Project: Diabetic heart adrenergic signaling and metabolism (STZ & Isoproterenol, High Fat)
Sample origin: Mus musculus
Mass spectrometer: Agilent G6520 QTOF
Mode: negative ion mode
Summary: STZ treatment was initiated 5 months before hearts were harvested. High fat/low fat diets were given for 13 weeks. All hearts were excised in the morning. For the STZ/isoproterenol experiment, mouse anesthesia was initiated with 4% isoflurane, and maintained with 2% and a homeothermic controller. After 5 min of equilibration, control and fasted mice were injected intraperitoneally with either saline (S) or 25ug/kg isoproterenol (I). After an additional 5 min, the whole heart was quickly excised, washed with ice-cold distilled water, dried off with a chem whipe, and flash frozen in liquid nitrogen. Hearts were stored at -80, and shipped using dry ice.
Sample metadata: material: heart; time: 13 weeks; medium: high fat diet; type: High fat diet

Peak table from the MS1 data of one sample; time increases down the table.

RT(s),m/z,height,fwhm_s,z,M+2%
2026,601.218,8.8e2,8,-,-
2027,758.533,1.2e3,10,-,-
2027,652.571,8.8e2,19,-,-
2028,864.554,8.7e2,72,-,-
2031,781.486,1.2e3,46,-,-
2031,247.040,1.1e3,14,-,-
2031,652.578,9.7e2,6,-,-
2032,745.466,1.2e3,23,-,-
2032,442.126,1.1e3,50,-,-
2035,618.567,1.1e3,41,-,-
2035,652.462,8.6e2,10,-,-
2036,442.123,1.0e3,4,-,-
2036,754.515,9.8e2,26,-,-
2036,271.095,8.6e2,126,-,-
2038,331.260,1.3e3,31,-,-
2038,198.950,1.1e3,30,-,-
2042,849.580,1.0e3,43,-,-
2044,289.052,1.1e3,54,-,-
2045,232.996,1.1e3,73,-,-
2046,247.042,1.1e3,9,-,-
2046,208.069,1.0e3,14,-,-
2047,227.196,9.0e2,27,-,-
2049,282.246,1.6e3,119,-,-
2050,767.523,1.1e3,53,-,-
2053,771.551,1.1e3,72,-,-
2055,751.517,1.8e3,79,-,-
2056,758.500,1.3e3,41,-,-
2056,786.559,8.4e2,12,-,-
2057,824.545,1.1e3,74,-,-
2057,249.029,8.1e2,29,-,-
2058,849.569,1.0e3,8,-,-
2060,880.547,8.5e2,10,-,-
2062,253.211,8.7e2,47,-,-
2063,653.465,9.6e2,25,-,-
2063,755.507,8.8e2,16,-,-
2064,849.582,1.3e3,23,-,-
2064,208.066,9.4e2,57,-,-
2066,636.200,1.1e3,63,-,-
2070,817.560,1.5e3,68,-,-
2070,631.531,1.3e3,55,-,-
